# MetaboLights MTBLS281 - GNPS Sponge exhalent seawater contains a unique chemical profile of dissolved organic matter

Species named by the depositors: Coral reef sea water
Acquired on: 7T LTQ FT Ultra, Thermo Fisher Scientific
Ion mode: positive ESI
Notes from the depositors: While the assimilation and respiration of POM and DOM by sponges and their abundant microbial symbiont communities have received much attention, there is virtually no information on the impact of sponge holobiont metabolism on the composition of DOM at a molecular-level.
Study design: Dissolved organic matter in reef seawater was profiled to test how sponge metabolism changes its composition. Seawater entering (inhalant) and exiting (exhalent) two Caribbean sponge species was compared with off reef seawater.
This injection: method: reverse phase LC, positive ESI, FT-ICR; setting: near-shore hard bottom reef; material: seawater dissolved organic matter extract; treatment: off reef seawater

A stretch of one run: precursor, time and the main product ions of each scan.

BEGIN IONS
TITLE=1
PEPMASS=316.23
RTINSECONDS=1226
155.9142 5
232.1606 5
239.2441 7
256.1216 4
260.1529 10
270.1493 19
271.1885 5
273.1443 4
274.2348 50
280.2275 6
288.2348 6
298.1679 100
299.1508 5
316.2259 14
END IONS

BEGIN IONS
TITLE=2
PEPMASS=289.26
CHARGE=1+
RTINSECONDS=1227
87.8728 26
89.0247 4
105.9630 100
106.9862 24
227.1689 63
228.2232 41
229.2122 3
233.1085 3
243.1595 5
245.2166 3
247.1302 2
253.0405 4
270.2120 6
271.1700 38
END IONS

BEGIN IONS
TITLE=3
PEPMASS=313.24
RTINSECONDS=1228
213.0243 2
248.9571 4
253.1546 5
254.1483 3
257.1579 5
267.2239 15
269.1232 3
271.2585 6
277.1681 15
281.2992 3
285.2872 7
295.1033 100
296.0748 6
313.2385 9
END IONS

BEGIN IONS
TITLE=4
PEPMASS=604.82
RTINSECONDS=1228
459.0150 17
476.2174 16
477.1656 30
541.0131 10
545.0620 17
545.9536 12
559.1569 27
560.0758 13
561.0771 12
568.2631 16
569.4418 24
586.1730 100
587.2431 75
591.2534 12
END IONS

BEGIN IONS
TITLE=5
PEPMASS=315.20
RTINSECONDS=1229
240.9487 13
251.0981 4
253.0501 5
255.0013 9
259.2068 8
269.1075 22
271.1442 5
273.1611 9
279.1567 13
282.9496 5
285.2013 4
287.2703 9
297.0785 100
298.0250 7
END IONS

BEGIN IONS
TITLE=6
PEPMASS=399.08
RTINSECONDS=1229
171.0495 4
225.0880 15
236.1120 4
253.0791 28
254.0798 10
271.0991 11
272.1545 5
335.2228 5
353.1005 15
353.9201 4
355.2741 5
363.1078 7
380.2677 10
381.0074 100
END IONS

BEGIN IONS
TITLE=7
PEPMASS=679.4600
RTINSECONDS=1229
447.2385 17
457.2705 26
515.4037 19
545.3558 29
551.2495 48
580.0968 19
621.4054 31
625.1751 18
635.2809 45
642.7109 20
643.2831 59
660.9763 100
661.5808 41
662.2159 46
END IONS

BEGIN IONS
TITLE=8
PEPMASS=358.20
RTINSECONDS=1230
144.1210 1
169.0522 2
215.1395 6
232.1319 13
311.2426 2
312.1392 100
312.9441 2
314.1205 2
322.0637 2
329.9938 1
339.1377 3
340.1241 49
341.0730 2
END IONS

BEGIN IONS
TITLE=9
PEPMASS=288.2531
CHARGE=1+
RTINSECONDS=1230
87.9488 17
105.9795 100
227.1960 52
270.2373 15
END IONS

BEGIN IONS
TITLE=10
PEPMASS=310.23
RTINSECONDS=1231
197.1718 8
224.1391 7
250.1156 8
251.0555 8
261.7710 5
264.2568 18
266.1154 14
268.1952 8
274.0711 14
276.8419 7
281.9746 11
292.1736 100
293.1009 23
293.9995 5
END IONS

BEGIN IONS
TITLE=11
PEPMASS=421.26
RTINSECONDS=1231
237.2012 6
265.2083 4
275.0744 7
293.1641 6
294.1103 40
357.2025 4
361.0839 6
365.1744 8
375.3421 7
376.1814 4
377.1803 7
385.2352 26
403.2039 100
404.2815 10
END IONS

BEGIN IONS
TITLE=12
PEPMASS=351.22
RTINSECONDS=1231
193.1903 4
273.1948 5
277.1002 11
291.2110 6
297.1497 7
305.1437 15
306.2795 6
307.0284 10
315.2069 21
318.9831 4
323.2663 4
332.1970 11
333.1520 100
334.0871 8
END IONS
